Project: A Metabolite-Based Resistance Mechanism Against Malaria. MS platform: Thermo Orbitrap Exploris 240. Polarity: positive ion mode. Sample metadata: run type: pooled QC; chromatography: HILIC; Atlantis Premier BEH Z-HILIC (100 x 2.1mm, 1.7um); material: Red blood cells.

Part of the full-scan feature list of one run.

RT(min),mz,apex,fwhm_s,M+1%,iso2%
15.78,802.313,8.1e4,9,-,-
15.78,891.117,7.9e4,19,86,-
15.78,757.352,7.7e4,4,-,-
15.78,840.443,7.2e4,9,-,-
15.78,156.076,7.2e4,8,-,-
15.78,723.191,6.8e4,12,-,-
15.78,133.097,6.8e4,8,-,-
15.78,863.460,5.9e4,11,-,-
15.78,639.614,5.5e4,10,-,-
15.78,153.291,5.5e4,6,-,-
15.78,268.104,4.7e4,176,-,-
15.78,769.332,4.4e4,9,-,-
15.78,758.450,4.2e4,8,-,-
15.79,779.517,4.8e5,10,-,-
15.79,779.700,4.2e5,12,-,-
15.79,670.076,3.5e5,14,37,17
15.79,779.791,3.4e5,9,-,-
15.79,857.769,3.1e5,11,-,-
15.79,799.264,2.4e5,8,-,-
15.79,714.642,2.1e5,4,-,-
15.79,857.970,1.8e5,7,-,-
15.79,757.201,1.6e5,7,-,-
15.79,308.091,1.5e5,7,-,-
15.79,893.469,1.5e5,4,-,-
15.79,759.552,1.4e5,6,-,-
15.79,188.128,1.3e5,10,-,-
15.79,841.613,1.1e5,10,-,-
15.79,859.565,1.0e5,8,-,-
15.79,799.528,1.0e5,13,-,-
15.79,891.999,9.9e4,7,-,-
15.79,780.063,9.5e4,11,-,-
15.79,68.351,7.9e4,6,-,-
15.79,759.201,7.9e4,7,85,-
15.79,859.666,7.4e4,14,-,-
15.79,800.367,6.8e4,8,-,-
15.79,845.964,6.8e4,10,-,-
15.79,889.704,6.7e4,7,-,-
15.79,226.084,5.4e4,7,-,-
15.79,326.056,5.4e4,6,-,-
15.79,896.214,5.0e4,17,-,-
